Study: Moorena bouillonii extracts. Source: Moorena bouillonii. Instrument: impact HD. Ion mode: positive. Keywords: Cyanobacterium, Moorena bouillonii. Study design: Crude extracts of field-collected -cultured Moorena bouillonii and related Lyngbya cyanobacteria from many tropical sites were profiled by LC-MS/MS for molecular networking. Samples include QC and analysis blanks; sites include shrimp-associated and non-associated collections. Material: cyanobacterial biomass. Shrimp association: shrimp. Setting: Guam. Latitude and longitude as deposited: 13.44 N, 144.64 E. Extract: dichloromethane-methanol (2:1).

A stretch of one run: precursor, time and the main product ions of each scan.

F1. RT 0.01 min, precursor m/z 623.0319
mz,Int.
623.0319,1.000
540.0038,0.891
477.9857,0.333
558.0151,0.297
393.9638,0.215
475.9899,0.187
455.9821,0.173
413.9699,0.133
415.9661,0.118
331.9432,0.105
541.0076,0.098
351.9504,0.075
289.9305,0.060
457.9783,0.055
395.9594,0.046
353.9467,0.043
290.9144,0.042
373.9555,0.041
269.9238,0.040
291.9254,0.037

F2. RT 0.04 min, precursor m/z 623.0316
mz,Int.
623.0320,1.000
540.0042,0.912
477.9851,0.336
558.0146,0.293
393.9634,0.220
475.9895,0.209
455.9830,0.191
413.9702,0.129
415.9665,0.125
331.9438,0.109
541.0070,0.098
351.9507,0.072
289.9308,0.065
457.9792,0.058
353.9465,0.043
269.9228,0.042
329.9470,0.041
395.9599,0.041
290.9160,0.039
373.9566,0.038
125.9657,0.038
478.9844,0.037

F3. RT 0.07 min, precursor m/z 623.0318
mz,Int.
623.0317,1.000
540.0037,0.921
477.9850,0.335
558.0147,0.305
475.9891,0.199
393.9637,0.198
455.9827,0.184
415.9651,0.129
413.9702,0.123
331.9439,0.113
541.0057,0.092
351.9500,0.072
289.9314,0.065
457.9775,0.058
290.9139,0.051
353.9464,0.041
125.9654,0.040
269.9233,0.039
291.9260,0.038
395.9609,0.037
329.9493,0.037
478.9826,0.037

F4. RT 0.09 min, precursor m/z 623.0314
mz,Int.
623.0317,1.000
540.0041,0.904
477.9857,0.380
558.0154,0.298
475.9900,0.229
393.9636,0.223
455.9830,0.193
413.9709,0.130
415.9663,0.127
331.9438,0.119
541.0071,0.102
351.9506,0.086
289.9314,0.069
457.9790,0.061
353.9473,0.051
478.9857,0.046
269.9240,0.044
373.9565,0.044
290.9142,0.043
291.9264,0.042
395.9599,0.041
287.9362,0.039

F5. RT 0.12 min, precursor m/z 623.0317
mz,Int.
623.0320,1.000
540.0038,0.894
477.9857,0.351
558.0145,0.279
393.9634,0.198
475.9898,0.188
455.9824,0.171
415.9658,0.125
413.9701,0.125
331.9429,0.101
541.0059,0.090
351.9505,0.069
289.9308,0.060
457.9776,0.049
353.9477,0.043
269.9228,0.036
478.9825,0.036
290.9160,0.035

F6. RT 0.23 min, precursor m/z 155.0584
mz,Int.
109.0478,1.000
110.0552,0.637
155.0585,0.498
95.0300,0.160
85.9747,0.112
137.0461,0.090
111.0607,0.079
70.0308,0.048
68.0156,0.038

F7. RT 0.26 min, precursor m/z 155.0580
mz,Int.
109.0477,1.000
110.0553,0.749
155.0586,0.587
85.9742,0.273
95.0302,0.226
70.0316,0.191
137.0452,0.080
111.0626,0.063
68.0158,0.030
86.9735,0.027
153.0252,0.026
108.0210,0.021

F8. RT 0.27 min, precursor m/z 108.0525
mz,Int.
108.0531,1.000
106.0361,0.171
92.0193,0.154
93.0233,0.092
65.0048,0.061
94.0325,0.048

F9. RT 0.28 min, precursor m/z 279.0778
mz,Int.
124.0606,1.000
108.0159,0.626
204.0251,0.560
155.9883,0.434
186.0130,0.300
92.0189,0.260
213.0959,0.218
279.0778,0.123
122.0450,0.096
125.0637,0.062
95.0301,0.055
109.0194,0.038
156.9918,0.035
205.0279,0.033
107.0316,0.033
110.0318,0.031
123.0522,0.025
65.0050,0.024
93.0244,0.023
206.0222,0.023
120.0540,0.022
125.0458,0.021

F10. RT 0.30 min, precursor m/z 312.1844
mz,Int.
213.0732,1.000
200.1095,0.624
214.0762,0.130
185.0770,0.119
195.0616,0.097
167.0635,0.094
119.0220,0.083
100.0827,0.074
232.1377,0.058
157.0424,0.042
201.1118,0.040
198.0476,0.038
107.0198,0.038
170.0521,0.033
157.0786,0.030
241.0746,0.027
186.0805,0.027
152.0385,0.025
165.0478,0.025
166.0555,0.024
144.0332,0.024

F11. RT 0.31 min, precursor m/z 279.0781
mz,Int.
124.0606,1.000
108.0161,0.655
204.0252,0.449
155.9884,0.363
92.0190,0.265
186.0131,0.237
213.0967,0.167
122.0447,0.097
279.0774,0.089
95.0298,0.060
125.0634,0.059
123.0520,0.038
205.0281,0.035
109.0194,0.032
125.0457,0.031
107.0316,0.030
110.0322,0.030
93.0245,0.029
65.0037,0.028
156.9918,0.022
187.0157,0.021

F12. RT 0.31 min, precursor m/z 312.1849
mz,Int.
200.1095,1.000
213.0731,0.514
232.1379,0.123
185.0769,0.091
214.0770,0.076
201.1114,0.072
195.0611,0.064
100.0828,0.060
107.0209,0.059
167.0632,0.042
157.0783,0.038
206.1337,0.030
170.0510,0.029
198.0479,0.025
169.0893,0.025
241.0763,0.022
259.0898,0.022
223.0623,0.022

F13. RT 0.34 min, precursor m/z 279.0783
mz,Int.
124.0605,1.000
108.0164,0.593
204.0252,0.488
92.0190,0.445
155.9883,0.424
186.0122,0.256
213.0949,0.239
279.0768,0.152
125.0626,0.086
122.0441,0.068
205.0280,0.068
109.0195,0.058
95.0301,0.042
93.0253,0.041
123.0512,0.040
206.0226,0.037
187.0058,0.036
155.0614,0.034
157.9884,0.029
91.0224,0.029
159.0904,0.029
107.0319,0.027
196.0659,0.027
205.0802,0.027
169.0813,0.025
201.0679,0.024
129.0423,0.023
155.9661,0.023

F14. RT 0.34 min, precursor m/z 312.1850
mz,Int.
107.0211,1.000
200.1097,0.863
213.0716,0.686
206.1353,0.333
167.0646,0.167
100.0842,0.148
232.1362,0.120
119.0221,0.118
185.0745,0.088
91.0228,0.087
93.0390,0.079
133.0411,0.077
133.0749,0.074
222.1132,0.070
229.1032,0.068
105.0408,0.067
155.0631,0.066
95.0190,0.064
203.0658,0.064
159.0529,0.059
215.0197,0.059
142.0562,0.056
149.0026,0.056
133.9432,0.055
169.0823,0.055

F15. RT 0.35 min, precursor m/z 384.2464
mz,Int.
135.0553,1.000
384.2467,0.643
302.1653,0.363
267.1227,0.224
107.0210,0.093
136.0581,0.088
303.1640,0.086
241.1066,0.068
83.0545,0.059
112.0842,0.057
133.0394,0.051
138.0153,0.044
129.0407,0.043
131.0571,0.042
101.9897,0.041
341.0994,0.041
105.0420,0.041
298.9968,0.041
107.0551,0.040
359.1152,0.039
164.0842,0.038
156.1136,0.037
267.9258,0.037
168.0811,0.037
149.0364,0.035
355.9412,0.035
271.9142,0.035
300.9972,0.035

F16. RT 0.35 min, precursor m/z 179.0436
mz,Int.
135.9964,1.000
179.0433,0.806
164.0188,0.636
134.9888,0.482
163.0092,0.160
149.9785,0.137
165.0211,0.102
108.9826,0.089
107.9748,0.061
136.9976,0.049
122.9921,0.035
177.0251,0.035
137.9894,0.033
91.0232,0.029
95.9703,0.029
149.0330,0.029
150.9860,0.029

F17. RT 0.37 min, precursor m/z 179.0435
mz,Int.
135.9964,1.000
179.0437,0.767
164.0182,0.679
134.9889,0.452
163.0099,0.109
149.9807,0.097
108.9827,0.071
165.0235,0.052
177.0268,0.048
107.9743,0.044
135.0550,0.041
91.0278,0.036
122.9841,0.033

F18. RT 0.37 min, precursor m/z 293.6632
mz,Int.
164.0852,1.000
128.0806,0.466
150.0677,0.359
156.0782,0.253
155.0414,0.234
100.0823,0.218
149.0620,0.148
114.0631,0.142
135.0551,0.099
121.0380,0.087
287.1229,0.085
165.0894,0.083
131.0233,0.082
161.0393,0.075
145.0776,0.074
123.0549,0.071
118.0415,0.065
105.0409,0.059
129.0814,0.059
133.0437,0.057
141.0450,0.056
99.0155,0.054
269.1119,0.053
151.0551,0.051
234.0833,0.050
291.1434,0.050
117.0418,0.046
231.0656,0.046

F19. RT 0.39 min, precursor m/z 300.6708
mz,Int.
164.0850,1.000
128.0811,0.670
156.0789,0.198
100.0827,0.165
149.0600,0.134
165.0883,0.112
155.0406,0.096
129.0839,0.052
132.0554,0.039
133.0625,0.039
85.9744,0.038
161.0376,0.036
135.0557,0.034
121.0380,0.029
282.1484,0.026
72.0108,0.023
194.1160,0.023
134.0349,0.021

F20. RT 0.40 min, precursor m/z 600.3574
mz,Int.
156.0791,1.000
128.0811,0.959
283.1884,0.226
164.0849,0.203
446.2949,0.195
157.0823,0.082
129.0845,0.076
224.1478,0.064
447.2994,0.046
100.0826,0.042
319.1920,0.042
284.1918,0.040
182.1707,0.031
255.1922,0.030
165.0877,0.028
301.1797,0.022

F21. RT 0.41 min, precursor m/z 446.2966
mz,Int.
128.0821,1.000
164.0838,0.815
156.0790,0.381
186.0711,0.304
124.9943,0.200
117.0439,0.144
100.0841,0.132

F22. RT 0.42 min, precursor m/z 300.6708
mz,Int.
164.0850,1.000
128.0812,0.720
156.0789,0.203
100.0826,0.162
149.0603,0.144
165.0882,0.103
155.0410,0.100
129.0844,0.055
161.0370,0.046
132.0558,0.043
121.0382,0.042
85.9743,0.037
282.1507,0.034
70.0315,0.027
135.0554,0.026
133.0630,0.026
134.0358,0.025
123.0532,0.023
157.0822,0.022
159.1270,0.021

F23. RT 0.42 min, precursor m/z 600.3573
mz,Int.
128.0810,1.000
156.0791,0.883
164.0856,0.218
283.1887,0.182
446.2956,0.138
157.0820,0.089
129.0839,0.076
224.1476,0.046
447.2994,0.046
182.1705,0.045
255.1932,0.041
284.1931,0.041
100.0828,0.040
319.1883,0.037
72.0108,0.030
165.0892,0.024

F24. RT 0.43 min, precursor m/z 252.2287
mz,Int.
252.2293,1.000
170.1437,0.336
125.0819,0.199
88.0563,0.144
222.0742,0.080
83.0537,0.068
71.0270,0.061
93.0401,0.039
131.0593,0.035
171.1453,0.028
229.0437,0.027
153.1158,0.026

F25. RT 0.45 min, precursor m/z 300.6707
mz,Int.
164.0847,1.000
128.0809,0.640
100.0826,0.216
149.0599,0.180
156.0794,0.150
165.0894,0.122
155.0405,0.103
129.0847,0.068
85.9753,0.058
132.0557,0.045
121.0380,0.042
69.0369,0.032
161.0373,0.032
133.0626,0.030
282.1479,0.028
135.0547,0.027
133.0435,0.027
117.0326,0.023
134.0346,0.023
101.0853,0.023
288.1410,0.022
70.0313,0.021
91.0234,0.021

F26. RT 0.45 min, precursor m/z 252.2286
mz,Int.
252.2282,1.000
170.1444,0.330
125.0813,0.281
207.1665,0.127
71.0256,0.082
83.0539,0.071
176.0570,0.068
153.1170,0.062
72.9029,0.054
179.9704,0.054
171.1489,0.051
121.0377,0.043
105.0411,0.039

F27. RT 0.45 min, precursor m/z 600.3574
mz,Int.
128.0812,1.000
156.0789,0.836
283.1904,0.203
164.0858,0.171
446.2974,0.099
224.1505,0.074
157.0798,0.067
447.2993,0.066
284.1959,0.057
72.0113,0.056
597.2761,0.043
399.1674,0.041
165.0836,0.036
343.1328,0.034
373.1375,0.034
129.0862,0.034
255.1884,0.031
159.0574,0.030

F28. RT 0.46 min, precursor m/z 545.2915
mz,Int.
471.2156,1.000
472.2222,0.384
331.0886,0.335
545.2934,0.150
459.2162,0.123
401.1749,0.118
259.0635,0.105
201.0205,0.102
473.2234,0.098
527.2855,0.097
528.2848,0.084
332.0957,0.060
251.1455,0.045
203.0329,0.043
429.2050,0.043
185.0219,0.042
184.0140,0.041
543.2892,0.040
297.1548,0.036
259.1187,0.035
260.0659,0.034
387.1620,0.033
232.0539,0.032

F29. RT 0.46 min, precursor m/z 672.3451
mz,Int.
347.1873,1.000
100.0825,0.585
474.2915,0.481
192.0818,0.333
348.1909,0.224
220.0791,0.171
475.2961,0.160
233.1127,0.152
156.0803,0.140
128.0811,0.096
282.1508,0.092
176.0853,0.087
146.0937,0.087
319.1894,0.081
242.1586,0.078
301.1780,0.073
155.0401,0.072
378.2118,0.069
303.1939,0.059
224.1463,0.059
193.0846,0.049
101.0860,0.048
121.0385,0.045
135.0556,0.042
221.0822,0.039
164.0880,0.039
446.3011,0.033
196.1524,0.028

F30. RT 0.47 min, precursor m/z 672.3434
mz,Int.
347.1863,1.000
100.0827,0.511
474.2900,0.434
348.1904,0.281
192.0832,0.258
220.0784,0.206
128.0811,0.131
176.0865,0.128
156.0786,0.123
475.2939,0.109
233.1143,0.108
224.1463,0.106
146.0947,0.096
282.1497,0.090
319.1920,0.089
301.1803,0.063
155.0406,0.061
164.0854,0.052
121.0389,0.050
135.0540,0.048
242.1582,0.042
303.1949,0.041
349.1906,0.035
221.0816,0.030
283.1512,0.028
476.2984,0.028
304.1983,0.027
193.0851,0.026

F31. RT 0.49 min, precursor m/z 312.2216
mz,Int.
219.1571,1.000
203.1247,0.157
220.1608,0.133
94.0334,0.032
204.1298,0.031

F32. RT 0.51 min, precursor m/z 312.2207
mz,Int.
219.1572,1.000
203.1237,0.202
220.1595,0.201
94.0341,0.072
131.0231,0.039
81.0372,0.030
229.0878,0.026
187.0565,0.026
223.1029,0.026
204.1284,0.025

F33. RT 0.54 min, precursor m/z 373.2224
mz,Int.
219.1569,1.000
244.0989,0.117
203.1244,0.103
220.1612,0.102
353.9507,0.028
130.9743,0.021

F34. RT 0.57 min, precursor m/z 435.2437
mz,Int.
164.0847,1.000
99.0146,0.387
165.0878,0.160
290.1259,0.121
262.1266,0.031
291.1248,0.029
433.2083,0.021

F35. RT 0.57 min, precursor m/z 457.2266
mz,Int.
164.0845,1.000
312.1109,0.337
99.0144,0.310
290.1275,0.220
232.0794,0.199
282.0758,0.186
162.0683,0.174
284.0753,0.093
190.0666,0.090
313.1142,0.067
455.2382,0.064
165.0894,0.062
163.0766,0.055
191.0725,0.054
285.0796,0.049
286.0128,0.045

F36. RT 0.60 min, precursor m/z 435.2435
mz,Int.
164.0848,1.000
99.0149,0.286
165.0881,0.111
290.1260,0.055
433.2114,0.040
100.0845,0.036
164.0482,0.022
164.9625,0.021

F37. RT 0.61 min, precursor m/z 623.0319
mz,Int.
623.0314,1.000
540.0039,0.933
477.9854,0.375
558.0153,0.298
393.9628,0.218
475.9895,0.208
455.9826,0.191
413.9707,0.147
415.9665,0.124
331.9441,0.112
541.0063,0.103
351.9508,0.079
289.9318,0.068
457.9778,0.062
290.9149,0.052
291.9278,0.044
269.9229,0.040
478.9812,0.040
353.9470,0.040
395.9595,0.040
373.9565,0.037

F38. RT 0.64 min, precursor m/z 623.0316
mz,Int.
623.0318,1.000
540.0040,0.851
477.9856,0.321
558.0151,0.276
393.9641,0.191
475.9897,0.185
455.9836,0.162
413.9710,0.122
415.9664,0.119
331.9434,0.102
541.0060,0.090
351.9511,0.073
289.9305,0.051
457.9789,0.050
290.9142,0.038
269.9239,0.036
353.9475,0.035

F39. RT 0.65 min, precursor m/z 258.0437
mz,Int.
107.0205,1.000
151.9949,0.188
135.9960,0.125
79.0199,0.096
163.9914,0.062
171.0922,0.061
167.0001,0.053
169.0748,0.052
130.9772,0.049
148.9867,0.049

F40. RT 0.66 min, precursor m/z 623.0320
mz,Int.
623.0314,1.000
540.0042,0.909
477.9855,0.363
558.0151,0.301
475.9896,0.211
393.9631,0.204
455.9827,0.183
413.9706,0.134
415.9668,0.125
331.9436,0.110
541.0067,0.103
351.9506,0.074
289.9305,0.057
457.9780,0.057
353.9466,0.044
373.9565,0.041
269.9233,0.037
287.9349,0.036
290.9145,0.036

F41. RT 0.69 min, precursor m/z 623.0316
mz,Int.
623.0317,1.000
540.0037,0.901
477.9847,0.369
558.0151,0.310
393.9634,0.223
475.9899,0.211
455.9820,0.188
413.9702,0.148
331.9438,0.126
415.9658,0.124
541.0062,0.093
351.9507,0.087
289.9312,0.071
457.9790,0.059
353.9474,0.048
478.9839,0.044
287.9352,0.044
269.9232,0.043
373.9573,0.043
395.9580,0.040
290.9152,0.039
333.9391,0.037
291.9269,0.037

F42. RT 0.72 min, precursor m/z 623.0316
mz,Int.
623.0312,1.000
540.0034,0.883
477.9850,0.349
558.0146,0.308
475.9897,0.210
393.9637,0.201
455.9832,0.183
413.9707,0.143
415.9671,0.121
331.9435,0.108
541.0081,0.091
351.9512,0.072
289.9313,0.063
457.9787,0.061
353.9466,0.048
559.0175,0.041
269.9234,0.040
478.9861,0.039
373.9558,0.038
395.9592,0.038

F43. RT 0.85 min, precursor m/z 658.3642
mz,Int.
250.0924,1.000
222.0955,0.928
377.1990,0.675
504.3047,0.306
251.0962,0.184
378.2033,0.160
223.0989,0.120
164.0861,0.099
505.3033,0.087
224.1491,0.073
121.0368,0.026
135.0555,0.022
379.2017,0.022
252.0999,0.022

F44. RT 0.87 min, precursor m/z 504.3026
mz,Int.
222.0954,1.000
250.0911,0.479
164.0842,0.239
223.1002,0.183
377.1994,0.147
251.0961,0.129
121.0369,0.048
378.2029,0.037
224.1472,0.032
119.0592,0.030
501.2281,0.030
163.0527,0.028
186.9846,0.026
91.0246,0.026

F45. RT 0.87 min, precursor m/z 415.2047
mz,Int.
119.0580,1.000
107.0576,0.112
135.0552,0.108
91.0232,0.097
120.0623,0.071
117.0441,0.041
105.0396,0.039
99.0151,0.035
108.0616,0.031
133.0380,0.031
173.0334,0.029

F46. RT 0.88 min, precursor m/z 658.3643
mz,Int.
222.0958,1.000
250.0925,0.980
377.1991,0.628
504.3037,0.292
378.2027,0.172
251.0952,0.156
223.0978,0.138
164.0849,0.132
505.3078,0.094
224.1487,0.059
121.0374,0.021

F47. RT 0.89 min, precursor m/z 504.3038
mz,Int.
222.0951,1.000
250.0924,0.373
164.0858,0.257
223.0981,0.172
377.1985,0.121
251.0924,0.065
165.0891,0.047
252.1020,0.036
378.2020,0.034
135.0551,0.028
224.1528,0.028
214.1067,0.024

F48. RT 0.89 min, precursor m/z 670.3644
mz,Int.
276.1099,1.000
248.1136,0.895
403.2155,0.361
516.3033,0.303
164.0850,0.240
277.1122,0.191
100.0827,0.152
249.1164,0.140
517.3078,0.103
404.2200,0.085
389.1970,0.075
432.2776,0.074
128.0807,0.032
305.1757,0.031
142.0616,0.023
165.0890,0.023
405.2250,0.023
121.0371,0.021
156.0800,0.021
390.2072,0.021

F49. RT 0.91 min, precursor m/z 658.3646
mz,Int.
222.0957,1.000
250.0925,0.964
377.1985,0.590
504.3039,0.259
251.0958,0.141
378.2026,0.123
164.0859,0.116
223.0988,0.113
505.3056,0.085
224.1475,0.046
121.0393,0.031

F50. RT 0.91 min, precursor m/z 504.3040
mz,Int.
222.0949,1.000
250.0912,0.334
377.1989,0.218
223.0989,0.158
164.0861,0.143
251.0923,0.097
224.1501,0.065
378.2037,0.059
504.3026,0.053
107.0574,0.035
379.2032,0.034

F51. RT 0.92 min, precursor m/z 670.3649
mz,Int.
276.1097,1.000
248.1134,0.794
403.2160,0.292
516.3038,0.286
164.0845,0.260
277.1134,0.179
100.0828,0.133
517.3098,0.113
249.1160,0.101
432.2809,0.081
389.2002,0.075
404.2192,0.064
156.0801,0.033
121.0379,0.031
622.0305,0.030
210.1292,0.026
390.2079,0.022
277.1812,0.021
